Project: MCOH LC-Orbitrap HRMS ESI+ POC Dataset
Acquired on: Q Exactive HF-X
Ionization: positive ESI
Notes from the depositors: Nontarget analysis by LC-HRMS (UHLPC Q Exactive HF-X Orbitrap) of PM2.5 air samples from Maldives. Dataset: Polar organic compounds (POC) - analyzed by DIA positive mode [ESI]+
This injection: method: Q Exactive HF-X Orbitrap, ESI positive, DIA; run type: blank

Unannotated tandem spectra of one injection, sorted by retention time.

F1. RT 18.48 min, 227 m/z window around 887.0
mzs: [128.954, 91.063, 95.090, 167.056, 109.101, 237.080, 81.077, 249.158, 167.980, 73.047, 142.967, 83.093, 71.086, 97.105, 120.987, 774.503, 184.074, 123.117, 85.108, 78.961, 164.921, 121.101, 299.062, 124.938, 80.955, 239.095, 227.201, 107.087]
intensities: [100.0, 37.0, 31.2, 27.3, 25.9, 25.5, 23.8, 23.5, 23.4, 22.5, 22.2, 18.2, 16.8, 14.7, 14.5, 14.2, 14.1, 13.9, 13.6, 13.0, 12.3, 11.6, 11.4, 10.9, 10.6, 10.5, 10.5, 10.3]

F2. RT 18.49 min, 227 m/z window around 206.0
mzs: [100.116, 78.999, 62.982, 55.055, 107.050, 98.988, 95.053, 83.093, 57.070, 91.059, 101.118, 79.059, 81.077, 65.039, 149.023, 59.049, 149.060, 67.054, 111.021, 53.039, 181.086, 95.090, 62.929, 51.023, 69.070, 100.079, 59.061, 77.041]
intensities: [100.0, 28.8, 23.9, 20.4, 15.3, 14.3, 11.1, 10.6, 8.8, 7.2, 7.0, 6.9, 6.5, 6.3, 6.2, 6.0, 5.9, 5.7, 5.5, 5.4, 5.3, 5.0, 4.8, 4.7, 4.4, 4.3, 4.0, 3.6]

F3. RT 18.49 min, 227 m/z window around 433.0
mzs: [55.055, 100.116, 98.988, 83.093, 210.149, 107.050, 182.154, 57.070, 111.044, 82.073, 227.175, 105.071, 149.060, 343.307, 83.057, 100.079, 81.077, 62.982, 67.054, 149.023, 69.070, 71.086, 95.090, 91.059, 167.070, 213.178, 79.059, 423.247]
intensities: [100.0, 84.2, 38.4, 31.5, 24.4, 21.4, 17.7, 16.5, 15.4, 13.0, 12.9, 12.5, 11.2, 10.8, 10.6, 10.5, 9.8, 9.1, 8.8, 8.4, 7.8, 7.8, 6.9, 6.8, 6.3, 5.9, 5.7, 5.4]

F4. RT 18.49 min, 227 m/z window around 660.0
mzs: [100.116, 237.079, 182.154, 210.149, 83.093, 209.165, 55.055, 57.070, 223.064, 238.079, 128.954, 111.044, 128.071, 95.090, 69.070, 81.077, 553.459, 589.519, 107.050, 62.982, 563.504, 67.054, 239.076, 139.087, 73.047, 327.078, 71.086, 101.118]
intensities: [100.0, 73.7, 50.0, 33.5, 20.6, 20.1, 18.5, 16.2, 16.0, 13.3, 13.0, 12.2, 11.9, 11.5, 11.4, 11.3, 10.7, 10.5, 10.2, 9.9, 8.9, 8.9, 7.4, 7.4, 6.9, 6.5, 6.3, 6.1]

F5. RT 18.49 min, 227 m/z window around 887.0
mzs: [128.954, 91.063, 95.090, 167.056, 73.047, 237.080, 109.101, 167.980, 249.158, 81.077, 142.967, 83.093, 71.086, 774.503, 97.105, 184.074, 120.987, 123.117, 164.921, 85.108, 121.101, 124.938, 299.062, 78.961, 239.095, 80.955, 227.201, 168.985]
intensities: [100.0, 37.7, 32.1, 29.0, 26.1, 26.0, 25.4, 24.6, 23.4, 23.0, 21.7, 17.4, 17.0, 16.5, 15.3, 14.9, 14.8, 14.5, 13.2, 12.5, 11.8, 11.5, 11.5, 10.9, 10.9, 10.7, 10.5, 9.5]

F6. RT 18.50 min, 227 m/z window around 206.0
mzs: [100.116, 78.999, 62.982, 55.055, 107.050, 98.988, 95.053, 83.093, 57.070, 91.059, 59.049, 79.059, 101.118, 149.023, 67.054, 81.077, 181.086, 53.039, 65.039, 111.021, 95.090, 149.060, 62.929, 51.023, 105.046, 69.070, 100.079, 77.041]
intensities: [100.0, 29.7, 24.7, 21.0, 16.4, 14.8, 11.3, 10.4, 8.3, 8.2, 7.6, 7.5, 7.0, 6.8, 6.6, 6.4, 6.0, 5.9, 5.9, 5.4, 5.2, 5.1, 4.6, 4.5, 4.2, 4.2, 4.0, 3.8]

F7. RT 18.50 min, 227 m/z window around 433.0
mzs: [55.055, 100.116, 98.988, 83.093, 210.149, 107.050, 182.154, 57.070, 111.044, 149.023, 105.071, 149.060, 227.175, 100.079, 82.073, 83.057, 62.982, 343.307, 81.077, 71.086, 67.054, 69.070, 95.090, 167.070, 213.178, 79.059, 91.059, 337.212]
intensities: [100.0, 87.9, 40.8, 29.4, 25.5, 21.6, 19.0, 16.5, 16.0, 14.4, 12.8, 11.6, 11.5, 11.4, 11.1, 10.7, 10.3, 9.6, 9.5, 9.2, 8.9, 8.2, 7.8, 7.6, 6.2, 5.7, 5.6, 5.6]

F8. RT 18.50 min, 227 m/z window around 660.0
mzs: [100.116, 237.079, 182.154, 210.149, 83.093, 209.165, 55.055, 57.070, 128.954, 223.064, 111.044, 238.080, 69.070, 128.071, 95.090, 107.050, 81.077, 589.519, 553.459, 62.982, 67.054, 563.504, 139.087, 239.076, 71.086, 73.047, 100.079, 327.078]
intensities: [100.0, 69.2, 50.2, 34.2, 21.4, 21.3, 18.2, 17.2, 15.5, 14.8, 12.7, 12.6, 12.4, 12.4, 12.3, 11.5, 11.4, 10.9, 10.7, 10.6, 8.9, 8.6, 8.1, 7.5, 6.7, 6.5, 6.5, 6.4]

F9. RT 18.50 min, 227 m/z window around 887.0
mzs: [128.954, 91.063, 167.056, 95.090, 73.047, 109.101, 81.077, 167.980, 142.967, 237.079, 249.158, 83.093, 71.086, 97.105, 120.987, 774.503, 123.117, 184.074, 85.108, 164.921, 124.938, 80.955, 121.101, 78.961, 299.062, 227.201, 239.095, 107.087]
intensities: [100.0, 44.5, 33.5, 33.0, 29.0, 26.4, 24.0, 22.8, 22.2, 22.1, 21.8, 18.6, 17.9, 15.5, 15.0, 14.5, 14.3, 14.2, 13.4, 13.0, 12.2, 11.7, 11.6, 11.5, 11.4, 11.3, 11.3, 9.6]

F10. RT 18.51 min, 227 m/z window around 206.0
mzs: [100.115, 78.999, 62.982, 55.055, 107.050, 98.988, 95.053, 83.093, 149.023, 91.059, 79.059, 57.070, 59.049, 67.054, 65.039, 101.118, 181.086, 53.039, 111.020, 69.070, 95.090, 62.929, 81.077, 59.061, 149.060, 100.079, 51.023, 105.046]
intensities: [100.0, 28.7, 23.0, 19.4, 15.9, 13.8, 10.7, 9.2, 8.0, 7.7, 7.0, 6.7, 6.3, 6.0, 5.6, 5.4, 5.3, 5.2, 5.2, 5.2, 5.0, 4.7, 4.7, 4.5, 4.3, 4.3, 4.3, 3.8]

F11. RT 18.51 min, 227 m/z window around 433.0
mzs: [55.055, 100.116, 98.988, 83.093, 149.023, 107.050, 210.149, 182.154, 57.070, 111.044, 105.071, 82.073, 100.079, 62.982, 83.057, 67.054, 343.307, 149.060, 81.077, 227.175, 71.086, 91.059, 95.090, 167.034, 69.070, 167.070, 242.175, 79.059]
intensities: [100.0, 87.0, 41.8, 31.2, 23.7, 22.7, 22.1, 19.3, 18.4, 15.1, 12.6, 12.0, 10.7, 10.7, 10.6, 10.5, 9.9, 9.3, 9.1, 8.6, 8.5, 7.7, 7.6, 7.4, 7.3, 6.0, 5.9, 5.9]

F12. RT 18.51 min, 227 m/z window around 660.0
mzs: [100.115, 237.079, 182.154, 210.149, 209.165, 83.093, 55.055, 57.070, 128.953, 111.044, 128.071, 69.070, 81.077, 589.519, 553.459, 95.090, 223.064, 62.982, 107.050, 238.080, 67.054, 563.503, 139.087, 109.101, 71.086, 101.118, 327.078, 167.070]
intensities: [100.0, 54.3, 48.5, 33.7, 22.8, 20.2, 18.8, 17.8, 13.3, 12.6, 12.4, 11.9, 11.9, 11.7, 11.3, 11.2, 10.9, 9.9, 9.8, 9.5, 8.5, 7.5, 7.4, 7.3, 7.1, 6.6, 6.2, 6.0]
